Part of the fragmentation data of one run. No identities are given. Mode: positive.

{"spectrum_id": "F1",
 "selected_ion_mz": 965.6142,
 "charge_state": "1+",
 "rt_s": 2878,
 "peaks": [[948.024,1000],[880.554,553],[670.521,395],[623.670,389],[577.560,341],[219.188,341],[725.636,306],[813.769,287],[845.493,267],[714.508,253],[538.157,240],[921.625,237],[581.416,231],[797.601,215],[909.733,203],[374.233,193],[929.754,193],[891.916,191],[844.509,190],[578.643,184],[562.486,177],[799.722,176],[564.539,174],[701.532,161],[741.638,160],[233.017,159],[789.512,155],[906.410,154],[481.320,153],[482.353,148],[948.799,147],[796.604,146],[779.811,146],[831.808,141],[595.342,137],[645.284,131]]}

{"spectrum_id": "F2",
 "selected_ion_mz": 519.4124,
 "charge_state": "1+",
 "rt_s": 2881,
 "peaks": [[502.536,1000],[501.537,420],[474.368,260],[500.492,152],[280.308,92],[281.139,77],[461.405,74],[503.388,73],[459.358,51],[483.592,49],[443.489,40],[263.241,36],[387.352,32],[403.270,31],[264.332,29],[477.542,28],[460.516,27],[420.407,27],[389.363,26],[487.510,26],[456.432,25],[438.355,24],[476.262,22],[184.152,22],[319.294,22],[182.204,21],[473.039,21],[302.114,20],[309.191,20],[444.943,20],[425.317,19],[151.151,19],[167.193,19],[401.467,18],[238.195,17],[301.106,16]]}

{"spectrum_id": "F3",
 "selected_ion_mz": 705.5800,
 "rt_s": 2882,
 "peaks": [[184.072,1000],[185.076,265],[186.077,109],[124.999,23]]}

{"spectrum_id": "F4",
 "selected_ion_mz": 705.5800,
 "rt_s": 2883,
 "peaks": [[183.971,1000],[184.996,330],[687.682,193],[185.996,130]]}

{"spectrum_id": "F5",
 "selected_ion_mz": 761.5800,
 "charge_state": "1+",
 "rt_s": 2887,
 "peaks": [[184.069,1000],[743.807,192],[185.028,178],[576.647,173],[506.265,68],[702.667,62],[701.483,55],[504.275,45],[282.060,42],[620.664,42],[281.119,40],[744.721,39],[577.631,33],[505.297,30],[431.305,28],[575.570,28],[430.268,26],[283.132,26],[619.583,24],[635.664,22],[719.443,21],[663.561,20],[497.413,20],[501.378,18],[621.568,18],[659.808,16],[718.531,16],[630.613,15],[673.690,15],[523.435,15],[705.536,15],[756.508,15],[432.372,15],[444.384,15],[343.142,14],[717.902,14]]}

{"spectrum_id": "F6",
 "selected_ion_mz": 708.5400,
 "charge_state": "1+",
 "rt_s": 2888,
 "peaks": [[184.073,1000],[185.076,268],[186.077,117],[124.999,30]]}

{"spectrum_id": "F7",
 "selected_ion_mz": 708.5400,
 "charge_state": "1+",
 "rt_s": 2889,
 "peaks": [[184.015,1000],[184.995,315],[185.987,121],[663.618,17]]}

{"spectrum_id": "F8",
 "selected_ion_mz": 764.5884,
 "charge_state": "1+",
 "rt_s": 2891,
 "peaks": [[623.566,1000],[706.661,182],[184.005,160],[579.601,141],[624.208,34],[719.599,34],[746.773,29],[683.643,17],[705.523,13],[701.618,12],[578.673,11],[184.898,11],[704.284,10]]}

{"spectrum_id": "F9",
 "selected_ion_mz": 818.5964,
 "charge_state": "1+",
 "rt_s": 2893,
 "peaks": [[633.640,1000],[800.780,162],[184.010,147],[258.117,103],[759.587,87],[799.941,66],[760.639,57],[758.594,56],[561.655,51],[717.654,45],[518.282,39],[755.818,36],[786.502,35],[801.614,35],[631.644,32],[634.709,25],[782.662,23],[632.691,23],[635.487,23],[677.739,22],[520.111,22],[577.593,22],[185.062,16],[339.290,15],[575.545,15],[720.797,14],[603.961,14],[478.343,14],[619.579,13],[713.537,13],[783.738,13],[377.265,13],[624.656,13],[770.932,12],[351.341,12],[525.360,12]]}

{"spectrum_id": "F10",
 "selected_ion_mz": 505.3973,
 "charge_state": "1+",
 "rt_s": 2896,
 "peaks": [[487.409,1000],[460.403,600],[488.337,396],[442.302,323],[445.346,257],[459.350,128],[446.388,114],[447.428,109],[477.540,99],[281.037,95],[463.261,92],[489.190,84],[443.478,83],[270.188,78],[448.322,70],[347.182,67],[281.876,66],[263.260,64],[225.169,63],[469.528,63],[290.187,58],[264.302,57],[253.278,55],[329.741,52],[181.131,45],[359.357,43],[399.090,41],[183.999,41],[235.176,40],[432.225,39],[393.959,38],[464.393,38],[343.136,37],[218.262,37],[363.240,36],[195.153,36]]}

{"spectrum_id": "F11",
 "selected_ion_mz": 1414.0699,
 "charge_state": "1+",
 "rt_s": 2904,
 "peaks": [[707.586,1000],[708.570,540],[706.604,524],[721.622,119],[722.697,77],[720.612,76],[890.707,59],[1355.210,46],[891.685,42],[889.709,28],[709.187,20],[792.726,17]]}

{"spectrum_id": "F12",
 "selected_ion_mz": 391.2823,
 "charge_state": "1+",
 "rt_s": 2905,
 "peaks": [[148.983,1000],[279.122,977],[113.082,315],[167.023,229],[261.099,186],[71.074,122],[373.311,86],[331.314,19],[247.183,15],[346.269,13],[279.814,13],[233.150,10]]}

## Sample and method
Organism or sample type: Mus musculus
Mass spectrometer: LTQ Orbitrap Velos
Preparation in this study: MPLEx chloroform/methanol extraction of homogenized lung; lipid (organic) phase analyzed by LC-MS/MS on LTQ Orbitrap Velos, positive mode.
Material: lung
Time: 1 days
Method: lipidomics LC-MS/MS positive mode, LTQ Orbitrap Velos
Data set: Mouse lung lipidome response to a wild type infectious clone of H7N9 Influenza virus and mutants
